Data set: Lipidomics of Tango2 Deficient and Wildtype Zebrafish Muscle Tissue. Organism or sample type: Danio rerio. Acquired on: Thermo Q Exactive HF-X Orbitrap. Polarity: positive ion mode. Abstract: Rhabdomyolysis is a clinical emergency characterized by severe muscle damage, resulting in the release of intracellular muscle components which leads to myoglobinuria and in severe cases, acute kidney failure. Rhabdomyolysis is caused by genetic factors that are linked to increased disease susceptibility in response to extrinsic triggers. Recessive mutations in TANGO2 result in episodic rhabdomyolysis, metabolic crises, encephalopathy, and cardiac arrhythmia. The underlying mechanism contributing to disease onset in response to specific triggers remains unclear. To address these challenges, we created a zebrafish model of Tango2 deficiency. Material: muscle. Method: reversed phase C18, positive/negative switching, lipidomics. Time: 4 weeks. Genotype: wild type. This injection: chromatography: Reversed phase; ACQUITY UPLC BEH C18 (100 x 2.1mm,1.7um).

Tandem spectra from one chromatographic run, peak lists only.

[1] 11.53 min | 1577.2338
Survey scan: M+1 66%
• 789.6229 4
• 185.0772 6
• 184.0736 100

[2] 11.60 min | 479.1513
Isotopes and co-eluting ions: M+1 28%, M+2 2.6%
• 479.1519 8
• 97.0112 100

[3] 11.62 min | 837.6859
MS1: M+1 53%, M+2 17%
• 184.0736 100
• 86.0970 7

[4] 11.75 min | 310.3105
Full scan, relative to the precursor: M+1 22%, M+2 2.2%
• 310.3101 100

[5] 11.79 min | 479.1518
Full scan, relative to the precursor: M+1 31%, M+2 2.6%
• 479.1513 8
• 97.0112 100

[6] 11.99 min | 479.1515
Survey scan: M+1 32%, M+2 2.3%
• 479.1518 8
• 97.0112 100

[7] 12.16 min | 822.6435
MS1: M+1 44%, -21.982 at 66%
• 822.6437 100
• 702.9485 1
• 702.8203 1
• 681.5827 1
• 660.5903 1
• 484.3256 4
• 185.0769 1
• 184.0736 16
• 86.0970 1
• 69.0709 1
• 60.9369 1

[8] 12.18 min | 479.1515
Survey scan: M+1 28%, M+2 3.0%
• 479.1513 7
• 97.0112 100

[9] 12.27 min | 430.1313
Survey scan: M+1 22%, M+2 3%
• 430.1307 6
• 97.0112 100

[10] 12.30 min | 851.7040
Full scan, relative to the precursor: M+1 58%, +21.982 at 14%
• 184.0736 100
• 86.0970 7

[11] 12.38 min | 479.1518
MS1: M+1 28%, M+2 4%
• 479.1524 8
• 97.0112 100

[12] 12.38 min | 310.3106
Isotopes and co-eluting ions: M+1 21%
• 310.3101 100
• 217.2009 1

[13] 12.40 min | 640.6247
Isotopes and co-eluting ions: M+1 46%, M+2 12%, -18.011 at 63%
• 640.6208 70
• 622.6142 100
• 604.6039 13
• 340.3594 8
• 318.3007 6
• 300.2896 25
• 284.2950 28
• 282.2795 28
• 266.2844 24
• 265.2534 6
• 264.2690 20
• 109.1016 7
• 95.0862 10
• 83.0861 7
• 81.0707 9
• 71.0862 7
• 60.0451 59
• 57.0705 7

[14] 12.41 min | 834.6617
• 215.0340 7
• 185.0771 8
• 184.0736 100
• 86.0971 6
• 81.0705 5

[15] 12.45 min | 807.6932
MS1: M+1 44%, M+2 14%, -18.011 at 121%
• 807.6827 12
• 748.6196 58
• 624.6274 100
• 600.6067 8
• 594.6162 25
• 378.3714 5
• 185.0772 12
• 184.0736 92
• 86.0970 33

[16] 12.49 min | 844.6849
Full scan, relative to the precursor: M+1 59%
• 184.0737 100
• 86.0970 7

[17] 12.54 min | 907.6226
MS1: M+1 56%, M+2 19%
• 289.2156 6
• 185.0766 8
• 184.0736 100
• 86.0971 8

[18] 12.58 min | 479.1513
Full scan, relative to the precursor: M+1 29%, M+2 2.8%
• 479.1517 7
• 97.0112 100

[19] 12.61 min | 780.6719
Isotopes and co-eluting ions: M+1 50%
• 282.2794 9
• 278.2864 4
• 264.2689 100
• 252.2689 10
• 184.0736 40

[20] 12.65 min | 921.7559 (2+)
• 921.7421 13
• 573.4842 7
• 387.2884 7
• 333.2798 14
• 331.2633 100
• 303.2682 8
• 303.2314 5
• 184.0735 63
• 179.1434 10
• 121.1016 5
• 109.1018 5
• 95.0862 9
• 93.0704 5
• 83.0861 5
• 81.0705 7
• 71.0863 7
• 69.0703 5
• 67.0549 6

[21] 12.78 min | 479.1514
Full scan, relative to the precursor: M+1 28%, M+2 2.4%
• 479.1520 7
• 97.0112 100

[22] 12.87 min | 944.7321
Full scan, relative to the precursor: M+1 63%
• 215.1740 9
• 215.1509 7
• 74.0607 100

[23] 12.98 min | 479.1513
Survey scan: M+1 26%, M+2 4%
• 479.1520 7
• 97.0112 100

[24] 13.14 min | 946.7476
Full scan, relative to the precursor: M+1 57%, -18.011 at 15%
• 74.0607 100

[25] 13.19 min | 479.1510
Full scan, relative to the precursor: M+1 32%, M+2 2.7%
• 479.1519 7
• 97.0111 100

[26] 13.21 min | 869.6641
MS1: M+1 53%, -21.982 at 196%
• 869.6633 47
• 615.4413 5
• 593.4550 9
• 591.4380 7
• 571.4719 4
• 184.0736 100
• 86.0969 6
• 81.0702 4

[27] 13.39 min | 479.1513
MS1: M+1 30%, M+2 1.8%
• 479.1514 8
• 97.0112 100

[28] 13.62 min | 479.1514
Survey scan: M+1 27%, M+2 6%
• 479.1516 8
• 97.0112 100

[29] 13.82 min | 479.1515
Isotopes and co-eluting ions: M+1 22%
• 479.1519 7
• 97.0112 100

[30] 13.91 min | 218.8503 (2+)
• 201.1639 32
• 201.1281 24
• 198.0722 22
• 159.1173 50
• 145.1015 26
• 135.1173 48
• 135.0810 18
• 131.0856 22
• 121.1011 100
• 119.0859 41
• 107.0863 69
• 105.0711 20
• 95.0863 43
• 93.0706 56
• 91.0550 19
• 88.8331 20
• 81.0706 40
• 79.0549 21

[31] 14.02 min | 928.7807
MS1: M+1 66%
• 184.0737 100
• 86.0971 6

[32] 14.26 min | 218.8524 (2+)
• 215.6516 21
• 215.6196 75
• 215.5966 100
• 215.5753 21
• 215.5659 24
• 201.1632 18
• 163.1485 18
• 159.1169 26
• 159.0216 18
• 149.1336 26
• 135.1166 52
• 133.1010 20
• 121.1017 77
• 109.1013 23
• 107.0861 61
• 93.0705 35
• 81.0706 32
• 60.7998 19

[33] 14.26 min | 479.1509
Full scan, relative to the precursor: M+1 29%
• 479.1520 7
• 97.0112 100

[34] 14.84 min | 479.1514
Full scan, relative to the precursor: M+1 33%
• 479.1514 7
• 97.0112 100

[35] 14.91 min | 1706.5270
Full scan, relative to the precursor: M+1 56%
• 603.5322 17
• 602.5233 32
• 601.5200 54
• 578.5231 30
• 577.5203 58
• 576.5080 52
• 575.5038 100
• 552.5060 13
• 551.5033 29
• 550.4913 9
• 549.4890 21
• 239.2367 9
• 215.2879 8
• 215.2648 17
• 215.2426 8
• 135.1169 9
• 123.1173 11
• 121.1019 11

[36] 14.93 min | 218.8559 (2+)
• 173.6665 52
• 135.1168 87
• 121.1016 79
• 114.2426 49
• 99.9970 51
• 90.2496 53
• 61.7066 56
• 60.5886 100
• 60.0995 47
• 59.9881 60
• 57.8671 69

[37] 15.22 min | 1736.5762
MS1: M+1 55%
• 605.5530 6
• 604.5392 33
• 603.5358 68
• 578.5238 48
• 577.5201 100
• 575.5020 5
• 551.5032 7
• 265.2530 10
• 239.2379 5
• 135.1170 5
• 123.1173 4
• 121.1018 5

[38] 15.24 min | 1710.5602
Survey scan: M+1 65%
• 605.5528 4
• 604.5392 15
• 603.5361 28
• 578.5234 50
• 577.5200 100
• 552.5072 12
• 551.5040 26
• 265.2536 10
• 239.2376 7
• 135.1171 7
• 123.1170 6
• 121.1017 6

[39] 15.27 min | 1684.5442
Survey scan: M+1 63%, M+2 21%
• 604.5364 6
• 603.5341 11
• 579.5297 5
• 578.5236 50
• 577.5201 100
• 552.5074 29
• 551.5042 67
• 549.4889 7
• 265.2537 5
• 239.2379 9

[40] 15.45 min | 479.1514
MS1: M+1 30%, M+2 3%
• 479.1517 7
• 97.0112 100

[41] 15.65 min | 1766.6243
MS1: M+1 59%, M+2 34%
• 631.5688 7
• 606.5544 46
• 605.5512 100
• 604.5385 20
• 603.5344 31
• 580.5400 13
• 579.5359 31
• 578.5222 18
• 577.5197 38
• 265.2534 10
• 215.6242 6
• 215.6030 6
• 149.1326 4
• 135.1170 7
• 123.1172 8

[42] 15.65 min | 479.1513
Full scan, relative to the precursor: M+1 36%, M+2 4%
• 479.1522 7
• 97.0112 100

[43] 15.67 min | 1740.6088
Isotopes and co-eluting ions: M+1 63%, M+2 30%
• 606.5544 54
• 605.5505 96
• 604.5366 6
• 603.5372 14
• 580.5371 44
• 579.5352 100
• 578.5231 37
• 577.5197 84
• 552.5065 7
• 551.5002 14
• 267.2691 4
• 265.2534 11
• 239.2372 11
• 137.1324 5
• 135.1171 6
• 123.1173 8
• 121.1014 5

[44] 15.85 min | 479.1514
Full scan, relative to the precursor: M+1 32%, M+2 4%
• 479.1522 8
• 97.0112 100

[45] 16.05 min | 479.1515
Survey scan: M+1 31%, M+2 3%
• 479.1522 8
• 97.0112 100

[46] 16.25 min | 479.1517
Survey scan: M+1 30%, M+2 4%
• 479.1519 8
• 97.0112 100

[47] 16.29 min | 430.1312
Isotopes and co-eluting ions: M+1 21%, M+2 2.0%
• 430.1317 6
• 97.0112 100

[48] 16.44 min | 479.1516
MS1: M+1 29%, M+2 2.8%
• 479.1519 8
• 97.0112 100

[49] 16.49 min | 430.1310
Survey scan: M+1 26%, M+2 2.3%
• 430.1315 6
• 97.0112 100

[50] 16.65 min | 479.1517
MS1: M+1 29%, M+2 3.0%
• 479.1522 9
• 97.0112 100

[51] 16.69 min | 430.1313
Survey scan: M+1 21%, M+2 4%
• 430.1311 5
• 97.0112 100

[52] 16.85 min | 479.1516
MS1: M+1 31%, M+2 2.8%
• 479.1520 8
• 97.0112 100

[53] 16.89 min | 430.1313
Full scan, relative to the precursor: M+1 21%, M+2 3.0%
• 430.1319 6
• 97.0112 100

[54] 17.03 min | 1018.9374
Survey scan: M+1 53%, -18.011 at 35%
• 184.0733 7
• 74.0607 100

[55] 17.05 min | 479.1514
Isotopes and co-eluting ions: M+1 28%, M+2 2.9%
• 479.1516 8
• 97.0112 100

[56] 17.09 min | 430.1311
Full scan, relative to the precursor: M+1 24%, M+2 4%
• 430.1319 7
• 97.0112 100

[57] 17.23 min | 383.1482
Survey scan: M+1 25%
• 383.1481 100
• 363.1419 14
• 343.1357 29
• 327.0777 2
• 210.0903 1
• 81.0706 1

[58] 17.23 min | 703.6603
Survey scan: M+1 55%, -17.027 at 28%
• 703.6583 100
• 215.2043 24
• 184.0733 8
• 135.1167 11
• 123.1172 18
• 121.1016 11
• 111.1172 17
• 109.1016 35
• 97.1017 39
• 95.0860 56
• 85.1019 30
• 83.0861 42
• 81.0705 39
• 71.0862 46
• 69.0706 36
• 67.0550 25
• 57.0707 56
• 55.0550 17

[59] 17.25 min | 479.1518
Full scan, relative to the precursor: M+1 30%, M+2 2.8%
• 479.1522 8
• 97.0112 100

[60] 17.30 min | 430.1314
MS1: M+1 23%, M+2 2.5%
• 430.1313 5
• 97.0112 100
